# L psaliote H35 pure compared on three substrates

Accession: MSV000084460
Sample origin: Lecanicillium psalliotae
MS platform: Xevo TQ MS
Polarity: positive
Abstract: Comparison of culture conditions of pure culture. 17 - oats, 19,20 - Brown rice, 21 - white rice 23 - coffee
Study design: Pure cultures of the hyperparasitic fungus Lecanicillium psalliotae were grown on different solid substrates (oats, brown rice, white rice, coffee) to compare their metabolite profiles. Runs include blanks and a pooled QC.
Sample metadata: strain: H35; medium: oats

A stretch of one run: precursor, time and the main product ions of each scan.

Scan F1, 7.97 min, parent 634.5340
{"ions": [[95.0891, 599], [109.0938, 588], [243.2113, 980], [245.2274, 805], [249.2247, 826], [261.2149, 1147], [337.2729, 10000], [338.2779, 3311], [599.5220, 1862], [600.4907, 693], [615.4908, 1244], [617.5170, 1385], [618.5140, 701], [632.4898, 597]]}

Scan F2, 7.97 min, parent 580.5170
{"ions": [[147.0687, 2460], [265.2606, 1605], [282.2776, 1913], [300.2795, 3826], [475.9913, 1810], [494.0402, 1879], [522.5087, 1913], [544.5046, 4236], [545.5032, 1503], [562.5159, 10000], [562.5411, 2961], [563.5111, 4934], [563.5381, 2766], [565.5350, 3108]]}

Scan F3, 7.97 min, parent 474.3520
{"ions": [[144.1072, 3611], [199.0314, 3959], [236.1507, 6737], [283.0953, 1475], [335.2632, 2795], [383.3713, 1786], [385.1670, 1941], [415.0376, 2212], [435.3502, 1941], [456.3596, 10000], [456.3775, 6311], [457.3614, 5288], [457.3831, 2125], [458.3481, 1204]]}

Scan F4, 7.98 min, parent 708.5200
{"ions": [[495.2628, 2610], [496.2726, 1418], [530.4930, 740], [551.3294, 5312], [552.3287, 2700], [553.3395, 654], [607.3919, 10000], [608.3986, 3613], [609.3956, 956], [663.4515, 7832], [663.4805, 1725], [664.4534, 2966], [664.4821, 644], [669.4622, 1562]]}

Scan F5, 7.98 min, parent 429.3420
{"ions": [[109.0980, 896], [119.0899, 606], [137.0929, 1053], [163.1138, 1704], [164.1180, 668], [165.0903, 10000], [166.0965, 2642], [177.0887, 1779], [189.1230, 765], [191.1073, 1411], [205.1245, 1698], [229.1554, 624], [401.3345, 668], [411.3585, 1609]]}

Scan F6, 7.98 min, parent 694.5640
{"ions": [[135.1152, 705], [256.2645, 2076], [276.2672, 10000], [277.2721, 2986], [294.2774, 1290], [352.3245, 667], [456.3362, 948], [514.4756, 851], [514.5030, 2725], [516.5175, 725], [532.5110, 829], [533.5068, 841], [637.4780, 3464], [694.5566, 5903]]}

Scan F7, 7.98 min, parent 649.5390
{"ions": [[337.2556, 1507], [337.2767, 3350], [341.0127, 1853], [353.2717, 1590], [355.2914, 1338], [495.2674, 10000], [496.2686, 4520], [551.3055, 1945], [551.3302, 6507], [552.3325, 4133], [607.3926, 4504], [608.4019, 2737], [617.5317, 1631], [649.5368, 3397]]}

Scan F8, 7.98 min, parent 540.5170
{"ions": [[256.2662, 535], [266.2817, 879], [267.2855, 199], [284.2749, 255], [284.2952, 2291], [285.2990, 802], [302.3176, 154], [303.3094, 147], [504.5103, 424], [504.5309, 188], [522.5242, 10000], [523.5269, 4531], [524.5157, 173], [524.5341, 574]]}

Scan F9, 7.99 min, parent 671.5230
{"ions": [[195.0654, 295], [237.0083, 263], [248.0901, 482], [255.0762, 443], [284.2943, 854], [291.0794, 263], [337.1762, 289], [337.2886, 379], [361.2488, 289], [500.3321, 635], [569.3574, 539], [613.4572, 263], [634.6458, 308], [671.5245, 10000]]}

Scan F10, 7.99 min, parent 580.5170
{"ions": [[91.0553, 2656], [129.0771, 3987], [140.1092, 4475], [149.0437, 3706], [211.1480, 2798], [229.1551, 3635], [299.2631, 2937], [300.2930, 3777], [400.9982, 2588], [544.4858, 3706], [562.2924, 6294], [562.5190, 10000], [564.5227, 4055], [580.5093, 7568]]}

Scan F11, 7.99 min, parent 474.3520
{"ions": [[200.1268, 3777], [236.1476, 4592], [237.1465, 1633], [391.2201, 1837], [402.1546, 10000], [403.3506, 2653], [430.2172, 2450], [431.2516, 3674], [456.3431, 3745], [456.3812, 7982], [457.3677, 2756], [459.3718, 1735]]}

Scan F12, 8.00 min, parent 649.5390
{"ions": [[221.0823, 1769], [337.2736, 6821], [341.0203, 2291], [429.0867, 4177], [491.3768, 1597], [495.2677, 10000], [496.2686, 3501], [551.3270, 6846], [551.3542, 1650], [552.3237, 2256], [607.3883, 2959], [608.3869, 2030], [617.5255, 1890], [618.4894, 1771]]}

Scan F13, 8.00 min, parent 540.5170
{"ions": [[256.2648, 1031], [257.2695, 131], [266.2840, 906], [267.2761, 105], [284.2967, 2227], [285.2981, 580], [302.3052, 623], [327.2045, 184], [504.5089, 495], [505.5272, 183], [522.5248, 10000], [523.5266, 4546], [524.5284, 499], [524.5517, 160]]}

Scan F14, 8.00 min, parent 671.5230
{"ions": [[79.0575, 902], [89.0610, 793], [109.0975, 547], [137.0570, 1249], [255.2270, 492], [333.2363, 472], [337.2989, 731], [339.1852, 444], [368.3952, 479], [392.1757, 451], [459.2730, 514], [604.0950, 724], [630.4432, 506], [671.5286, 10000]]}

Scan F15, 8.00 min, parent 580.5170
{"ions": [[73.0450, 4871], [149.0497, 4026], [263.1577, 5454], [300.2942, 4026], [324.2896, 4155], [329.0834, 3376], [355.0635, 4272], [356.1558, 5908], [475.0020, 3203], [476.9967, 2727], [522.5322, 6689], [540.5427, 3118], [562.4224, 10000], [563.5121, 4136]]}

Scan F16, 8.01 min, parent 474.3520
{"ions": [[121.0956, 735], [155.0865, 515], [236.1509, 1606], [237.1565, 404], [295.1787, 1066], [339.1914, 870], [393.8741, 564], [399.3026, 1189], [432.1901, 380], [433.3587, 711], [433.4284, 662], [456.3708, 652], [457.3851, 417], [474.3513, 10000]]}

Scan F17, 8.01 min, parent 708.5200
{"ions": [[276.2729, 370], [495.2658, 3735], [496.2697, 701], [551.3285, 5591], [552.3254, 2595], [552.3490, 732], [553.3210, 693], [607.3920, 10000], [608.3945, 3835], [609.3846, 441], [663.4529, 7969], [664.4562, 4519], [665.4623, 900], [669.4678, 1412]]}

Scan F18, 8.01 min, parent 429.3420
{"ions": [[73.0464, 584], [105.0686, 1406], [163.1135, 2265], [165.0912, 10000], [191.1075, 975], [205.1228, 1597], [229.1582, 755], [233.1543, 596], [234.1588, 786], [341.0171, 5431], [342.0098, 1160], [361.0294, 667], [401.3346, 858], [412.3251, 635]]}

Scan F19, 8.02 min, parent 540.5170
{"ions": [[133.0890, 209], [256.2625, 845], [257.2697, 134], [266.2855, 690], [267.2832, 143], [284.2952, 1908], [285.2952, 220], [302.3066, 511], [504.5111, 555], [505.5168, 300], [522.5261, 10000], [523.5299, 4136], [524.5273, 705], [525.5321, 212]]}

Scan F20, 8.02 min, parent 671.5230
{"ions": [[147.1102, 814], [175.0893, 1553], [291.1696, 708], [294.0863, 845], [324.3717, 856], [336.2879, 822], [337.1603, 1732], [337.2801, 4446], [338.1716, 687], [429.2588, 1088], [549.2868, 792], [554.5192, 993], [633.4341, 792], [671.5204, 10000]]}

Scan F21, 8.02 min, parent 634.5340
{"ions": [[83.0829, 1084], [133.1018, 1092], [245.2275, 1126], [337.2718, 10000], [338.2597, 3020], [338.2793, 3711], [340.2951, 1115], [353.2617, 1457], [377.2593, 1587], [600.5035, 983], [615.4932, 2550], [616.5004, 1387], [617.5110, 1594], [632.5016, 1695]]}

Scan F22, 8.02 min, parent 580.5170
{"ions": [[107.0895, 2405], [144.9920, 3130], [262.2571, 2520], [280.1732, 1985], [281.2946, 2137], [316.2793, 2175], [324.9975, 7559], [329.9451, 2175], [400.9651, 3538], [400.9911, 3091], [476.0099, 2443], [491.0421, 2443], [527.3578, 2252], [562.5201, 10000]]}

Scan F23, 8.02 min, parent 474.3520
{"ions": [[145.1018, 710], [195.1250, 1945], [236.1513, 1346], [265.1661, 505], [335.2600, 897], [336.2461, 449], [365.1855, 991], [373.1436, 1234], [417.2276, 1141], [456.3437, 1381], [456.3661, 1733], [456.3935, 1270], [460.9355, 542], [474.3556, 10000]]}

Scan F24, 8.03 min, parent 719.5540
{"ions": [[381.2523, 65], [659.5181, 360], [660.5277, 55], [661.5064, 57], [719.5433, 10000]]}

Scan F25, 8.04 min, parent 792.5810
{"ions": [[262.2592, 10000], [416.1631, 8932], [421.3044, 9049], [529.3850, 10000], [573.9578, 8691]]}

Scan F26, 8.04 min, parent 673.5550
{"ions": [[91.0543, 129], [235.0592, 138], [275.0894, 136], [337.1685, 198], [337.2216, 162], [337.2405, 143], [337.2915, 2627], [338.2399, 130], [338.2983, 142], [375.0145, 127], [393.3161, 261], [394.3228, 169], [459.2663, 253], [673.5596, 10000]]}

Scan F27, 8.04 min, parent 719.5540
{"ions": [[337.2814, 50], [381.2592, 74], [659.5176, 200], [660.5233, 91], [719.5456, 10000]]}

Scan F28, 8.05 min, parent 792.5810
{"ions": [[95.0537, 5294], [130.1577, 10000], [145.1020, 4194], [301.1375, 3407], [415.1317, 2097], [523.3813, 1992], [537.3439, 2673], [537.3712, 2045], [661.5392, 6025], [688.3841, 2569], [746.4796, 2411], [757.5928, 1992], [776.3792, 2464], [778.3739, 2464]]}

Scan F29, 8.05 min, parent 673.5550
{"ions": [[73.0327, 127], [150.0948, 235], [213.1567, 153], [305.2705, 336], [336.2930, 289], [337.2314, 410], [337.2880, 2357], [337.3995, 165], [338.2682, 150], [338.2850, 168], [338.3004, 235], [393.3110, 1354], [542.1132, 161], [673.5588, 10000]]}

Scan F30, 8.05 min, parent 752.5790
{"ions": [[259.2484, 4656], [276.2515, 1933], [276.2690, 5202], [277.2781, 2723], [335.1894, 1669], [521.5045, 1828], [530.4957, 10000], [532.5073, 2285], [548.5082, 1298], [608.3820, 1406], [669.4586, 2648], [669.4824, 1866], [702.4031, 1353], [750.5676, 1287]]}
